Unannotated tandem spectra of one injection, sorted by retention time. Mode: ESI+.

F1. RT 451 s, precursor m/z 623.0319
BEGIN PEAKS
287.936 4
289.932 6
290.916 4
329.950 4
331.945 9
351.951 8
353.948 4
393.965 16
413.972 12
415.967 12
455.983 16
457.980 5
475.989 19
477.986 32
540.005 82
541.007 10
558.015 26
559.017 4
621.387 4
623.032 100
END PEAKS

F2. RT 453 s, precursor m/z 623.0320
BEGIN PEAKS
289.932 5
331.945 10
339.279 5
351.951 5
393.965 17
413.971 10
415.967 10
455.984 14
457.978 4
475.991 17
477.986 30
540.005 80
541.008 8
558.015 25
621.394 4
623.032 100
END PEAKS

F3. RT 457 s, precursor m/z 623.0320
BEGIN PEAKS
269.924 4
289.932 4
331.945 8
351.951 5
393.965 14
413.971 9
415.967 10
455.984 12
457.979 5
475.990 14
477.986 27
540.004 77
541.007 8
558.015 24
623.032 100
END PEAKS

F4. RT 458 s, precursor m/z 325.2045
BEGIN PEAKS
79.025 4
119.064 3
121.076 7
145.081 7
147.096 8
167.054 4
169.003 3
213.051 4
226.065 3
323.137 4
323.192 5
325.204 100
END PEAKS

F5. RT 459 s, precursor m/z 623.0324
BEGIN PEAKS
289.933 5
331.944 9
351.951 6
353.949 4
393.964 15
413.972 12
415.967 10
455.982 14
457.981 6
475.990 15
477.986 31
540.004 82
541.008 10
558.016 26
623.032 100
END PEAKS

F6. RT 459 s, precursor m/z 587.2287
BEGIN PEAKS
455.217 4
456.226 3
481.198 2
482.207 4
483.214 13
484.222 7
485.228 3
487.205 2
496.190 2
499.215 2
500.216 5
511.207 15
512.213 4
513.220 3
527.209 13
528.212 6
529.220 3
543.239 12
544.241 4
545.248 2
558.013 3
587.228 100
END PEAKS

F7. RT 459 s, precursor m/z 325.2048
BEGIN PEAKS
105.045 6
107.060 5
133.080 6
147.097 6
161.112 5
225.040 4
323.133 4
323.184 5
325.204 100
END PEAKS

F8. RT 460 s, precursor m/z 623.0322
BEGIN PEAKS
289.933 4
331.945 9
351.952 6
393.964 15
413.971 10
415.966 10
455.982 14
457.978 4
475.990 16
477.986 28
540.004 79
541.006 9
558.015 26
621.388 4
623.031 100
END PEAKS

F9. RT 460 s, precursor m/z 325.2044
BEGIN PEAKS
95.058 4
107.059 3
143.064 3
149.074 4
163.093 3
171.100 3
182.095 4
282.309 3
323.136 6
323.186 13
325.205 100
END PEAKS

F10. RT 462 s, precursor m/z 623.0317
BEGIN PEAKS
287.937 4
289.931 6
331.944 10
333.941 4
351.952 8
353.949 4
373.958 4
393.964 19
395.961 4
413.972 11
415.967 13
455.983 16
457.979 5
475.990 18
477.986 34
478.986 4
540.004 81
541.008 8
558.015 28
623.032 100
END PEAKS

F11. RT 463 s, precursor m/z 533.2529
BEGIN PEAKS
471.258 2
486.201 3
487.245 4
500.215 8
501.221 5
505.258 7
506.258 3
515.242 99
516.244 35
517.248 8
518.232 3
533.253 100
END PEAKS

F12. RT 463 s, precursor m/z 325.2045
BEGIN PEAKS
81.043 6
93.044 4
119.062 7
121.081 4
133.079 5
159.094 4
182.099 5
184.101 5
203.020 4
323.190 15
325.204 100
END PEAKS

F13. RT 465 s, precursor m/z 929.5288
BEGIN PEAKS
104.081 2
184.056 4
331.173 1
335.206 1
361.268 1
368.043 1
451.242 2
566.553 2
567.558 1
644.000 2
653.312 7
654.320 3
679.329 6
680.334 1
767.489 2
768.465 1
873.541 1
926.493 1
926.633 1
926.732 1
927.585 1
929.528 100
END PEAKS

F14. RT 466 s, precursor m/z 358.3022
BEGIN PEAKS
79.026 5
81.041 2
91.029 3
93.044 3
97.073 2
103.027 6
105.044 100
106.049 9
107.059 5
119.064 3
122.073 11
133.075 3
135.094 3
143.063 3
145.080 3
148.056 7
175.091 2
190.107 3
204.124 4
232.150 2
358.304 19
END PEAKS

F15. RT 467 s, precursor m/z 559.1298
BEGIN PEAKS
99.018 1
159.097 1
163.131 1
223.047 2
225.029 2
226.030 1
227.033 1
286.003 1
286.998 2
300.053 1
326.213 1
327.216 1
356.063 1
357.060 4
357.190 1
358.060 2
359.226 1
481.253 1
555.357 1
556.349 12
557.355 4
559.131 100
END PEAKS

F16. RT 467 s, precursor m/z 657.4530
BEGIN PEAKS
323.190 3
325.208 2
327.218 2
339.185 6
340.190 3
341.199 10
342.200 1
353.164 2
355.181 9
356.189 2
357.196 6
358.199 2
359.210 3
371.175 4
373.193 11
375.207 1
516.512 4
534.516 2
535.525 2
654.391 2
655.396 14
657.456 100
END PEAKS

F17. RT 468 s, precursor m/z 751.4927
BEGIN PEAKS
176.099 3
184.055 8
188.024 2
215.052 3
217.140 3
244.165 5
297.134 18
298.139 5
301.204 100
302.207 25
303.212 4
325.202 2
361.266 10
365.202 3
366.201 2
392.284 5
449.263 8
450.269 84
451.273 27
452.276 5
749.469 6
751.489 12
END PEAKS

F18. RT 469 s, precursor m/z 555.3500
BEGIN PEAKS
157.080 3
159.096 5
193.105 3
223.048 16
224.051 3
225.023 5
258.172 4
266.985 5
268.258 5
281.041 6
296.319 4
299.048 7
355.062 12
356.060 5
371.095 4
381.282 4
495.335 4
552.613 3
553.258 3
553.344 5
553.383 5
555.349 100
END PEAKS

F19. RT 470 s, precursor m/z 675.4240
BEGIN PEAKS
243.158 12
323.192 6
339.183 36
340.187 20
341.200 41
342.204 9
343.217 11
355.180 26
356.186 15
357.196 31
358.201 9
371.176 16
372.178 11
373.188 17
374.193 7
387.171 7
389.186 12
391.203 7
413.223 7
672.399 35
673.411 81
675.425 100
END PEAKS

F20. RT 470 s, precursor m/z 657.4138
BEGIN PEAKS
278.271 5
311.155 6
325.202 8
339.186 24
340.189 11
341.201 25
343.216 16
355.183 19
356.187 6
357.198 15
359.209 6
371.176 11
373.192 60
374.195 12
375.206 16
516.513 9
534.521 7
639.400 5
641.420 6
654.393 7
655.397 36
657.413 100
END PEAKS

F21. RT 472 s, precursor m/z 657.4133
BEGIN PEAKS
325.203 7
337.167 7
339.184 61
340.188 16
341.201 32
342.203 7
343.215 16
353.200 10
355.182 30
357.198 19
371.175 9
373.191 45
374.198 15
516.512 13
534.483 9
534.518 10
639.400 7
641.421 7
654.385 7
654.426 7
655.397 40
657.413 100
END PEAKS

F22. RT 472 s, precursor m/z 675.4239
BEGIN PEAKS
243.160 13
325.206 12
327.219 7
339.183 32
340.191 8
341.198 28
342.204 13
343.216 19
355.182 27
356.189 17
357.200 26
358.191 8
359.211 17
369.198 9
371.174 26
373.194 22
389.186 9
391.205 8
655.403 8
672.405 23
673.409 67
675.423 100
END PEAKS

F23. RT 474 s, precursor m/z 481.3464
BEGIN PEAKS
85.076 6
95.059 5
104.079 7
109.075 6
121.081 5
124.020 13
184.055 11
193.102 5
225.060 5
230.951 18
270.229 53
271.232 6
277.207 7
326.257 14
341.214 6
352.265 5
389.298 7
468.363 6
469.370 6
478.424 5
479.337 10
481.349 100
END PEAKS

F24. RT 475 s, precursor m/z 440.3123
BEGIN PEAKS
57.054 2
95.059 2
105.044 6
135.094 3
163.128 3
171.013 2
201.147 1
205.001 2
231.198 2
265.145 1
313.196 1
338.332 2
339.340 2
341.231 3
369.275 2
369.319 6
407.323 2
425.322 2
437.315 8
438.302 5
440.312 100
END PEAKS

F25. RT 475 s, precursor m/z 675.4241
BEGIN PEAKS
325.202 7
339.184 25
340.189 12
341.200 25
343.217 12
355.181 26
356.183 18
357.193 17
359.210 9
371.178 14
373.193 18
389.187 10
391.192 7
530.526 7
548.532 10
549.543 6
615.401 8
617.410 6
672.398 14
672.513 6
673.408 59
675.423 100
END PEAKS

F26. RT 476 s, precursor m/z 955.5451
BEGIN PEAKS
333.232 1
347.084 1
390.025 1
541.370 2
542.374 1
679.330 9
680.337 4
681.331 1
793.485 1
794.487 1
955.544 100
END PEAKS

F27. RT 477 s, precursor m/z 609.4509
BEGIN PEAKS
119.062 21
121.078 25
131.062 24
133.080 29
145.080 30
147.096 33
159.096 31
161.112 54
163.127 21
171.097 22
173.114 27
175.131 40
239.162 22
241.180 42
259.193 34
325.204 35
327.221 28
333.234 84
334.235 20
541.368 100
542.368 20
609.452 92
END PEAKS

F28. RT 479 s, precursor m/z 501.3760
BEGIN PEAKS
69.004 55
71.055 18
85.073 33
97.002 100
98.007 9
99.091 11
103.013 26
104.942 7
113.108 15
117.029 9
122.956 10
133.079 10
145.028 55
157.027 14
309.301 7
330.094 9
355.320 8
365.151 8
485.334 21
499.276 7
499.360 28
501.374 12
END PEAKS

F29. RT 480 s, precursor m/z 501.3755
BEGIN PEAKS
97.002 76
97.073 35
113.107 32
123.094 47
137.073 42
139.055 31
183.191 35
184.056 39
311.180 33
354.234 32
362.254 43
377.246 31
439.330 33
485.328 100
499.373 63
END PEAKS

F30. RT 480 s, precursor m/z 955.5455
BEGIN PEAKS
157.029 1
437.189 4
438.194 1
440.312 18
441.316 3
541.370 32
542.374 10
543.374 2
641.408 1
653.313 8
654.318 3
679.332 1
705.352 2
706.354 1
794.480 1
952.637 1
955.544 100
END PEAKS

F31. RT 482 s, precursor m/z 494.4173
BEGIN PEAKS
98.032 2
154.100 3
168.119 2
224.186 52
225.189 10
250.200 3
278.200 6
348.284 6
349.288 2
366.293 100
367.298 29
368.304 4
494.415 7
END PEAKS

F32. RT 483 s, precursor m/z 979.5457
BEGIN PEAKS
184.054 3
185.118 1
299.183 1
341.200 1
357.208 3
403.258 2
405.133 1
541.368 14
542.377 4
677.314 6
677.451 1
678.322 1
705.351 4
706.353 1
817.486 2
818.495 1
819.500 1
840.574 1
975.641 3
976.650 4
977.656 4
979.546 100
END PEAKS

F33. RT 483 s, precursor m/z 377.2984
BEGIN PEAKS
91.028 6
93.043 4
95.059 8
105.044 4
107.061 7
119.061 11
123.057 33
135.060 6
135.098 5
177.145 5
179.124 100
180.127 14
181.137 5
185.114 4
193.141 4
321.232 21
322.238 8
339.183 5
359.282 9
375.202 7
375.244 6
377.300 57
END PEAKS

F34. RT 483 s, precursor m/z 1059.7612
BEGIN PEAKS
149.080 4
211.092 3
371.181 4
372.174 3
397.237 34
398.233 5
399.241 3
403.250 9
424.311 3
529.219 8
530.229 6
541.369 100
542.374 34
543.368 5
559.500 3
625.419 3
641.416 4
659.439 6
699.466 5
701.476 6
702.482 4
1057.615 4
END PEAKS

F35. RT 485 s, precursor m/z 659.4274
BEGIN PEAKS
323.190 7
325.204 9
327.218 11
339.185 29
340.187 7
341.199 38
343.215 21
355.179 21
357.196 27
358.200 7
359.210 19
371.177 7
372.179 6
373.192 42
374.196 10
375.207 21
516.513 12
534.523 9
641.420 9
656.402 20
657.413 81
659.427 100
END PEAKS

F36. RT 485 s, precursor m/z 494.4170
BEGIN PEAKS
137.108 2
168.115 3
213.106 9
224.188 14
278.202 9
279.200 2
348.282 9
349.286 4
366.293 100
367.296 17
368.302 5
492.327 2
492.458 2
494.420 4
END PEAKS

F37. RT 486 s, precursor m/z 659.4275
BEGIN PEAKS
278.272 11
325.205 10
327.219 7
339.183 31
340.189 7
341.200 59
342.201 9
343.216 19
355.180 27
356.184 13
357.195 36
359.212 14
373.191 39
375.206 17
516.511 14
517.511 7
534.518 18
535.525 8
641.420 9
656.402 14
657.413 92
659.429 100
END PEAKS

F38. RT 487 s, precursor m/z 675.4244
BEGIN PEAKS
262.243 5
263.245 7
327.186 6
327.222 8
339.184 12
341.198 17
343.217 6
355.179 19
356.185 8
357.200 9
359.214 7
371.173 12
373.191 18
389.189 8
529.515 9
547.527 8
615.402 17
616.409 7
657.429 7
672.439 7
673.406 41
675.423 100
END PEAKS

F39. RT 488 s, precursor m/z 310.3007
BEGIN PEAKS
69.039 2
72.014 36
83.055 2
97.075 2
100.048 5
114.066 17
128.083 17
142.100 10
156.118 10
157.124 3
170.135 5
184.152 3
184.870 2
198.167 3
212.185 4
226.200 3
240.218 2
254.233 5
268.249 3
268.287 5
269.293 2
310.300 100
END PEAKS

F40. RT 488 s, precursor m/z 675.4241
BEGIN PEAKS
119.059 4
161.111 4
262.245 6
308.287 6
339.182 9
341.199 15
342.202 5
343.215 6
355.182 14
356.185 7
357.193 12
371.174 6
373.192 14
389.197 6
529.517 10
530.515 5
547.521 8
548.536 9
657.422 5
672.410 6
673.409 43
675.424 100
END PEAKS

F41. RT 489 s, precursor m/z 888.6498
BEGIN PEAKS
104.081 53
151.091 3
184.055 37
464.355 3
482.357 28
483.360 9
484.385 3
510.391 28
511.397 14
520.498 3
544.313 4
572.347 6
573.351 3
587.568 7
701.607 4
702.599 3
870.641 13
871.597 3
871.649 4
886.620 6
886.676 3
888.648 100
END PEAKS

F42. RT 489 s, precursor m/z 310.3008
BEGIN PEAKS
72.014 57
83.056 5
88.048 6
93.043 3
97.075 4
100.050 8
102.065 4
114.066 18
128.084 9
135.095 3
142.101 18
156.119 13
164.852 3
170.133 5
184.150 6
212.184 5
240.219 5
256.251 18
257.252 3
268.254 4
268.290 4
310.300 100
END PEAKS

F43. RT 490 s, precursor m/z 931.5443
BEGIN PEAKS
184.056 4
185.058 3
227.129 3
300.277 4
327.220 3
506.361 3
510.384 3
566.547 29
567.558 7
625.419 3
627.427 2
655.329 3
657.289 3
679.345 6
680.334 6
765.459 4
927.634 3
928.554 3
928.613 3
928.686 2
929.690 4
931.547 100
END PEAKS

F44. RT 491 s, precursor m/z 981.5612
BEGIN PEAKS
679.331 7
680.333 3
681.338 1
705.347 3
706.356 1
819.510 1
981.560 100
END PEAKS

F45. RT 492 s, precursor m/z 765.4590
BEGIN PEAKS
86.069 3
124.977 4
184.056 100
185.059 6
317.198 2
428.371 3
466.268 3
489.243 8
490.252 4
517.272 6
763.484 2
765.457 52
END PEAKS

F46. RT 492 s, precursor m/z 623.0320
BEGIN PEAKS
289.932 6
290.918 4
331.945 9
351.953 7
353.947 4
373.958 4
393.965 18
413.971 11
415.968 13
455.983 15
457.979 7
475.991 17
477.986 29
540.004 89
541.007 10
558.016 29
623.032 100
END PEAKS

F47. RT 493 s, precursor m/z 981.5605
BEGIN PEAKS
347.080 1
517.277 1
623.403 1
679.330 7
680.341 2
681.338 1
705.346 3
706.352 1
819.506 1
820.499 1
977.675 1
978.666 1
979.631 1
979.678 1
981.560 100
END PEAKS

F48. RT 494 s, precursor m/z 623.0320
BEGIN PEAKS
269.924 4
289.933 6
291.928 4
331.945 8
351.951 7
353.948 4
393.965 17
413.971 12
415.968 11
455.984 15
457.980 5
475.991 16
477.986 34
478.982 4
540.004 86
541.008 9
558.015 29
623.031 100
END PEAKS

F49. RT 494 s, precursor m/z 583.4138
BEGIN PEAKS
105.044 46
107.060 48
119.061 100
121.077 68
133.079 77
145.080 89
147.096 59
157.081 80
159.096 62
169.083 51
171.098 82
173.113 88
183.099 75
185.115 42
197.116 52
199.132 65
209.116 59
211.132 45
235.132 43
247.136 52
261.153 50
275.166 65
END PEAKS

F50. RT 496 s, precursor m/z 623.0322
BEGIN PEAKS
289.933 6
291.927 4
331.945 8
351.951 7
353.946 4
393.965 18
413.972 11
415.968 10
455.983 14
457.981 6
475.990 17
477.986 32
478.982 4
540.004 81
541.008 9
558.016 27
559.016 4
623.032 100
END PEAKS

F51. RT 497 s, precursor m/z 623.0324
BEGIN PEAKS
269.926 4
289.932 5
290.916 4
329.950 4
331.946 9
351.952 7
353.946 4
393.965 19
413.972 12
415.968 12
455.985 14
457.980 4
475.991 19
477.987 31
540.004 83
541.007 9
558.016 27
623.032 100
END PEAKS

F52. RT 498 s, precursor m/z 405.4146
BEGIN PEAKS
98.959 1
105.044 1
293.286 14
294.288 3
349.350 25
350.356 6
403.212 1
405.415 100
END PEAKS

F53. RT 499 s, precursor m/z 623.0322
BEGIN PEAKS
269.927 5
289.932 6
290.916 4
331.944 9
351.954 8
353.948 4
393.965 19
413.972 12
415.969 12
455.984 16
457.979 5
475.991 20
477.986 36
478.983 4
540.004 88
541.008 11
558.015 30
623.031 100
END PEAKS

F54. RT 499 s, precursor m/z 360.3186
BEGIN PEAKS
79.025 3
103.029 2
105.044 100
106.049 7
109.077 2
122.072 17
256.250 6
360.317 30
END PEAKS

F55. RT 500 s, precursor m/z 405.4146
BEGIN PEAKS
98.959 1
109.078 1
122.074 1
123.093 1
149.111 1
154.986 1
157.082 1
179.123 1
185.109 1
195.097 1
199.135 1
211.130 1
225.149 1
293.285 11
294.286 2
335.334 1
349.349 18
350.351 4
360.330 1
403.248 1
403.325 1
405.414 100
END PEAKS

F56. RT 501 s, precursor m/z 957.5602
BEGIN PEAKS
451.259 1
560.360 1
561.359 1
661.451 1
679.331 7
680.341 2
681.348 5
682.351 2
683.346 1
795.508 2
796.515 1
938.614 1
939.619 1
955.598 1
957.560 100
END PEAKS

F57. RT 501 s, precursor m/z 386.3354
BEGIN PEAKS
72.014 100
79.026 34
81.042 28
91.025 48
93.043 75
95.060 24
105.043 68
107.060 42
114.065 22
119.061 70
121.079 54
128.084 35
131.063 70
133.079 87
135.094 27
145.081 69
147.096 47
157.081 36
159.096 39
173.114 25
368.283 25
386.333 32
END PEAKS

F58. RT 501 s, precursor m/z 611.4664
BEGIN PEAKS
84.999 26
95.058 27
105.044 19
109.076 21
121.077 33
145.078 25
149.111 19
161.113 33
173.116 20
175.129 31
177.148 24
259.192 36
297.198 63
325.204 47
327.218 48
333.233 23
335.250 31
519.413 21
594.474 21
608.487 20
609.414 39
611.459 100
END PEAKS

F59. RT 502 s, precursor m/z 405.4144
BEGIN PEAKS
72.014 1
98.959 1
123.090 1
131.065 1
154.988 2
159.096 1
161.111 1
179.123 1
193.004 1
215.166 1
259.076 1
293.284 13
294.284 3
335.331 2
349.348 22
350.355 4
376.313 1
403.083 1
403.229 1
405.415 100
END PEAKS

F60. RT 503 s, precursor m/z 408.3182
BEGIN PEAKS
98.956 6
119.062 4
121.078 3
128.083 4
133.080 3
135.093 2
139.045 3
145.079 3
149.078 4
154.991 3
189.117 2
197.117 3
210.124 2
212.137 2
293.286 30
294.289 6
349.353 27
350.356 10
405.415 100
406.324 5
406.418 50
408.314 5
END PEAKS

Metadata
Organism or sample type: Lobophytum sp.
Mass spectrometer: maXis
Study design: Extracts of soft corals of the genus Lobophytum collected at Sabang Island were profiled by LC-MS/MS for diterpenes (cembranoids) and analysed by molecular networking.
Material: soft coral extract
Project: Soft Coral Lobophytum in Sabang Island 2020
